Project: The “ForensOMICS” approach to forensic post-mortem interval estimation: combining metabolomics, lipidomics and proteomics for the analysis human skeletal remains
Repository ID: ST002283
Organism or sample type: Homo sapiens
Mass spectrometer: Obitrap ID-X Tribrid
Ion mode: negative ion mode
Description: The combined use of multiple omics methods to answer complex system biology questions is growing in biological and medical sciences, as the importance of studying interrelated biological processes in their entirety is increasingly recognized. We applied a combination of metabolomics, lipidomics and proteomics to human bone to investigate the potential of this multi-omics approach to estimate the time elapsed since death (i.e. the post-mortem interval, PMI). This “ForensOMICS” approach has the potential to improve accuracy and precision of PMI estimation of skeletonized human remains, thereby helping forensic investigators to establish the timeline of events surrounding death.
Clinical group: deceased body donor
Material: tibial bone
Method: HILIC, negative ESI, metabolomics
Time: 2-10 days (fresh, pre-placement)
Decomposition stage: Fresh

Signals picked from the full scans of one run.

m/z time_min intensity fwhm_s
667.468 5.97 8.1e4 7
729.528 5.97 6.8e4 6
791.474 5.97 5.6e4 7
669.467 5.97 3.5e4 5
747.562 5.98 7.1e4 7
1014.705 5.98 4.1e4 13
639.481 5.98 3.7e4 6
881.630 5.98 3.2e4 22
677.497 5.99 1.3e5 8
614.497 5.99 3.1e4 13
998.715 6.01 8.4e4 19
681.528 6.01 8.1e4 9
759.563 6.03 9.8e4 6
377.242 6.04 3.2e4 39
611.465 6.05 5.5e4 6
718.536 6.05 3.0e4 6
997.710 6.06 1.3e5 29
1019.697 6.06 7.6e4 71
1013.700 6.06 4.8e4 19
751.570 6.06 3.3e4 7
411.268 6.07 3.0e4 66
982.721 6.08 8.7e4 25
712.480 6.08 6.3e4 7
1136.650 6.08 5.7e4 6
861.546 6.08 5.1e4 6
421.278 6.08 4.4e4 37
637.321 6.08 3.8e4 13
967.518 6.08 3.3e4 5
831.545 6.09 1.4e5 6
899.531 6.09 5.8e4 6
508.874 6.09 3.7e4 59
841.616 6.10 1.2e5 8
615.493 6.10 8.1e4 6
588.474 6.10 8.1e4 8
993.680 6.10 5.4e4 16
1058.634 6.10 3.3e4 5
847.588 6.10 3.1e4 24
1020.700 6.13 5.8e4 64
922.607 6.13 5.3e4 5
606.322 6.13 5.1e4 37
823.625 6.13 4.4e4 11
683.311 6.13 3.1e4 37
688.497 6.13 6.4e4 20
1075.722 6.13 3.3e4 19
968.220 6.14 1.2e5 6
1065.207 6.14 4.8e4 5
661.479 6.14 4.4e4 9
1019.217 6.14 3.9e4 5
941.201 6.15 9.9e4 6
1066.208 6.15 5.9e4 5
605.334 6.15 5.8e4 33
1020.218 6.15 4.4e4 5
779.600 6.16 1.4e5 20
777.585 6.16 9.5e4 9
829.614 6.16 6.3e4 7
374.905 6.16 5.5e4 188
440.886 6.16 3.7e4 30
491.248 6.16 3.5e4 27
634.343 6.16 3.0e4 15
650.366 6.17 4.6e4 69
994.682 6.17 4.1e4 28
576.861 6.17 3.7e4 30
744.552 6.17 3.2e4 7
655.360 6.17 3.2e4 19
436.875 6.17 3.0e4 30
772.374 6.18 1.2e5 63
684.337 6.18 6.4e4 80
859.627 6.18 4.7e4 7
844.412 6.18 4.3e4 25
966.728 6.18 4.0e4 17
488.321 6.18 3.7e4 20
484.328 6.18 3.0e4 39
560.347 6.19 1.0e5 74
730.327 6.19 8.1e4 29
482.331 6.19 7.6e4 52
780.604 6.19 7.5e4 15
723.539 6.19 4.9e4 8
557.451 6.19 4.3e4 5
446.261 6.19 3.8e4 15
975.669 6.19 3.1e4 5
1022.716 6.20 1.1e5 25
654.438 6.20 3.1e4 6
514.891 6.21 1.1e5 179
540.461 6.21 1.1e5 5
530.432 6.21 5.5e4 5
689.495 6.21 3.6e4 16
378.916 6.22 1.6e5 109
991.740 6.22 1.0e5 28
687.494 6.22 9.5e4 11
714.513 6.22 7.6e4 10
439.281 6.22 6.4e4 61
1011.688 6.22 4.2e4 15
811.499 6.22 4.1e4 11
839.621 6.22 3.5e4 23
446.904 6.23 1.2e5 108
755.350 6.23 3.4e4 23
430.926 6.23 3.1e4 29
709.361 6.23 2.9e4 30
726.384 6.24 1.1e5 49
789.584 6.24 5.8e4 8
649.370 6.24 4.9e4 40
873.606 6.24 4.0e4 17
720.407 6.24 3.8e4 49
718.536 6.24 3.6e4 6
665.497 6.25 6.6e4 6
650.865 6.25 4.9e4 63
875.620 6.25 4.1e4 16
747.426 6.25 3.2e4 40
878.552 6.25 2.9e4 27
995.696 6.26 1.2e5 29
483.326 6.27 8.5e4 60
735.563 6.27 7.6e4 6
570.471 6.27 4.2e4 4
807.628 6.28 9.1e4 15
947.677 6.28 4.6e4 18
705.527 6.28 3.2e4 18
696.567 6.29 1.0e5 6
655.512 6.29 8.1e4 7
907.646 6.29 4.6e4 8
572.850 6.29 3.2e4 30
582.878 6.30 8.0e4 64
820.573 6.30 3.9e4 7
607.324 6.30 2.9e4 18
442.892 6.31 6.1e4 131
510.879 6.31 5.0e4 63
821.575 6.31 3.6e4 12
691.511 6.32 9.4e4 6
723.587 6.32 5.7e4 8
362.939 6.32 4.6e4 52
368.888 6.32 3.8e4 27
504.863 6.32 3.6e4 54
1005.718 6.33 1.5e5 41
973.693 6.33 4.0e4 14
441.278 6.33 3.0e4 46
445.258 6.34 1.3e5 174
979.702 6.34 1.2e5 38
786.526 6.34 4.6e4 7
803.600 6.35 1.2e5 16
978.689 6.35 4.4e4 43
795.592 6.35 3.7e4 15
683.535 6.36 3.0e4 10
896.583 6.37 4.0e4 4
860.601 6.37 3.6e4 5
974.598 6.38 1.5e5 4
1042.585 6.38 4.8e4 5
596.487 6.39 8.1e4 5
804.604 6.39 6.9e4 15
750.527 6.39 4.8e4 5
855.616 6.39 4.0e4 16
566.476 6.39 3.5e4 10
586.458 6.39 3.3e4 3
693.529 6.39 3.1e4 12
1087.498 6.40 5.4e4 5
617.352 6.41 1.6e5 115
645.384 6.41 3.0e4 10
829.616 6.42 1.5e5 6
682.532 6.42 1.2e5 9
849.605 6.42 8.5e4 13
601.376 6.42 5.5e4 7
583.212 6.42 5.4e4 9
837.607 6.42 4.7e4 13
875.508 6.42 4.5e4 10
625.259 6.42 4.1e4 11
885.543 6.43 1.5e5 9
832.537 6.43 8.7e4 9
600.373 6.43 7.6e4 21
439.352 6.43 6.2e4 12
687.497 6.43 5.6e4 8
895.492 6.43 5.0e4 7
781.578 6.43 4.1e4 8
704.580 6.43 4.0e4 7
900.523 6.43 3.7e4 11
933.662 6.43 3.6e4 14
821.506 6.43 3.6e4 9
807.427 6.43 3.5e4 10
899.509 6.43 3.3e4 10
806.524 6.43 1.2e5 9
1079.837 6.43 6.9e4 7
929.529 6.43 5.3e4 9
713.473 6.43 3.1e4 10
707.544 6.45 1.5e5 7
867.513 6.45 9.7e4 8
669.456 6.45 5.4e4 6
964.712 6.45 5.0e4 15
469.127 6.45 4.1e4 13
653.460 6.45 4.0e4 7
786.573 6.45 3.0e4 7
861.541 6.45 1.6e5 8
765.575 6.45 1.2e5 9
742.805 6.45 8.5e4 5
977.687 6.45 8.0e4 43
878.662 6.45 6.6e4 7
644.380 6.45 5.8e4 11
787.573 6.45 4.1e4 6
863.620 6.45 3.2e4 14
891.653 6.45 3.0e4 11
753.382 6.46 1.3e5 5
833.611 6.46 9.6e4 9
691.511 6.46 8.0e4 5
512.175 6.46 3.3e4 14
748.313 6.46 3.2e4 6
1003.703 6.47 1.0e5 26
1013.493 6.47 1.0e5 10
831.523 6.47 6.5e4 7
833.542 6.47 4.8e4 9
1029.718 6.47 4.3e4 16
1027.701 6.47 3.9e4 18
741.540 6.47 3.8e4 7
947.513 6.47 3.8e4 8
618.351 6.48 6.0e4 17
687.430 6.48 4.8e4 11
747.302 6.48 4.2e4 3
491.400 6.48 3.5e4 17
422.300 6.48 3.0e4 17
653.497 6.49 5.7e4 5
962.697 6.49 5.3e4 26
661.400 6.49 5.1e4 13
690.390 6.49 3.5e4 15
997.517 6.49 3.2e4 5
783.597 6.49 3.0e4 2
723.538 6.50 5.9e4 10
889.492 6.50 5.8e4 10
834.614 6.50 5.7e4 10
941.495 6.50 5.5e4 7
1014.496 6.50 5.5e4 6
823.589 6.50 5.1e4 19
742.812 6.50 2.9e4 3
873.508 6.51 1.3e5 10
860.630 6.51 4.1e4 10
1019.511 6.52 1.2e5 6
1087.499 6.52 4.6e4 6
1081.482 6.53 7.0e4 6
1000.730 6.53 5.4e4 14
1009.481 6.53 4.2e4 6
1155.484 6.53 3.3e4 4
717.528 6.54 1.2e5 7
776.541 6.54 1.0e5 9
826.557 6.54 9.7e4 6
536.197 6.54 5.0e4 94
1149.469 6.54 3.4e4 5
760.555 6.55 9.4e4 5
757.559 6.56 4.1e4 8
885.603 6.56 3.9e4 9
841.565 6.58 1.6e5 9
679.512 6.58 1.5e5 8
466.300 6.58 6.0e4 34
909.552 6.59 6.2e4 6
983.733 6.60 1.1e5 16
1004.706 6.61 7.1e4 31
977.539 6.61 3.5e4 8
759.520 6.61 3.3e4 16
852.573 6.61 3.0e4 9
999.726 6.62 9.3e4 16
1026.748 6.62 5.9e4 22
831.631 6.62 5.1e4 6
724.607 6.62 4.8e4 6
488.321 6.62 3.7e4 13
607.324 6.62 3.2e4 35
911.619 6.62 2.9e4 6
578.866 6.63 3.7e4 16
377.242 6.63 3.1e4 11
439.281 6.65 7.6e4 33
653.460 6.67 9.7e4 7
781.578 6.67 8.2e4 6
873.665 6.67 4.5e4 6
656.882 6.67 4.2e4 15
1011.758 6.67 3.2e4 13
804.604 6.67 2.9e4 28
730.327 6.68 6.9e4 22
862.645 6.68 6.0e4 6
776.450 6.68 3.8e4 6
703.545 6.68 3.1e4 5
491.248 6.69 3.4e4 16
755.350 6.70 3.5e4 33
517.297 6.71 8.9e4 15
509.350 6.71 8.2e4 57
998.714 6.71 7.7e4 25
702.541 6.71 5.7e4 7
775.948 6.71 3.7e4 7
605.334 6.71 5.4e4 15
390.890 6.71 3.4e4 18
870.543 6.73 1.3e5 6
807.595 6.73 9.1e4 6
908.629 6.73 5.5e4 5
821.611 6.73 5.1e4 8
767.600 6.73 5.0e4 10
829.617 6.73 4.9e4 5
938.530 6.73 4.5e4 5
877.551 6.73 3.6e4 10
845.414 6.73 3.0e4 16
734.563 6.74 1.1e5 12
833.611 6.74 8.6e4 6
967.738 6.74 6.6e4 13
720.543 6.74 3.8e4 7
567.454 6.74 3.6e4 6
620.454 6.74 3.3e4 5
590.395 6.74 3.2e4 5
722.405 6.74 2.9e4 33
708.612 6.75 1.4e5 6
698.583 6.75 8.3e4 6
598.502 6.75 6.3e4 6
606.322 6.75 5.8e4 32
666.459 6.75 5.2e4 4
508.470 6.75 5.0e4 7
588.397 6.75 3.6e4 5
889.635 6.77 2.9e4 10
709.615 6.78 6.6e4 6
791.601 6.79 1.5e5 13
837.641 6.79 8.9e4 6
650.366 6.79 7.0e4 71
859.627 6.79 7.0e4 7
896.560 6.79 3.1e4 6
422.300 6.79 2.9e4 10
734.531 6.80 8.8e4 6
749.499 6.80 3.6e4 4
753.588 6.80 3.2e4 7
993.755 6.81 9.7e4 13
947.522 6.81 7.6e4 6
766.571 6.81 5.4e4 6
879.535 6.82 1.1e5 6
801.542 6.82 1.1e5 6
812.547 6.82 9.2e4 6
849.642 6.82 7.0e4 17
584.487 6.82 4.2e4 5
847.627 6.82 4.0e4 14
616.513 6.82 3.9e4 4
869.528 6.82 3.7e4 6
1083.496 6.82 3.7e4 6
891.508 6.82 3.5e4 3
779.564 6.82 3.2e4 23
953.539 6.83 1.5e5 5
739.549 6.83 1.4e5 6
689.553 6.83 1.2e5 6
809.611 6.83 1.1e5 7
1021.526 6.83 8.4e4 6
959.678 6.83 7.9e4 13
807.536 6.83 7.3e4 6
875.523 6.83 6.2e4 6
823.625 6.83 5.7e4 36
771.575 6.83 5.2e4 9
1089.513 6.83 4.7e4 6
942.708 6.83 3.1e4 12
915.690 6.83 3.0e4 10
655.360 6.83 3.0e4 26
931.545 6.83 3.0e4 5
653.461 6.84 9.3e4 5
535.383 6.84 5.4e4 77
943.510 6.84 4.4e4 6
608.319 6.84 3.1e4 34
1015.509 6.85 5.1e4 6
863.559 6.85 4.3e4 7
799.530 6.85 3.1e4 6
873.605 6.86 7.8e4 7
863.656 6.86 6.1e4 7
674.500 6.86 3.9e4 6
619.503 6.89 1.5e5 6
534.486 6.89 4.4e4 5
692.475 6.89 3.8e4 5
624.518 6.89 3.7e4 6
616.411 6.89 3.5e4 5
646.469 6.89 3.3e4 5
911.620 6.89 3.1e4 6
614.412 6.90 3.9e4 5
985.694 6.91 1.6e5 12
563.429 6.91 5.6e4 5
917.667 6.91 3.0e4 15
903.612 6.92 3.0e4 6
1042.238 6.95 7.5e4 6
1015.219 6.96 1.0e5 5
1043.239 6.96 7.9e4 5
1139.225 6.96 3.5e4 5
1027.509 6.96 2.9e4 5
965.539 6.96 7.5e4 6
412.121 6.96 7.0e4 31
959.522 6.96 4.8e4 6
1140.226 6.96 4.6e4 5
484.328 6.96 3.9e4 14
813.543 6.96 3.7e4 8
752.552 6.96 3.6e4 5
1093.234 6.96 3.5e4 4
631.344 6.96 3.2e4 9
701.552 6.98 7.4e4 5
1033.526 6.98 4.6e4 7
819.537 6.98 4.5e4 6
905.660 6.98 3.6e4 8
798.424 6.98 3.6e4 34
685.340 6.98 3.3e4 34
721.409 6.98 3.2e4 33
887.523 6.98 3.2e4 5
783.573 6.99 3.8e4 6
751.549 6.99 7.1e4 5
891.535 6.99 6.0e4 5
781.614 7.01 6.0e4 8
919.598 7.02 3.3e4 33
482.331 7.03 9.9e4 34
797.397 7.03 3.3e4 12
441.278 7.03 3.1e4 34
877.551 7.04 4.0e4 8
726.384 7.05 1.0e5 37
775.594 7.05 9.8e4 8
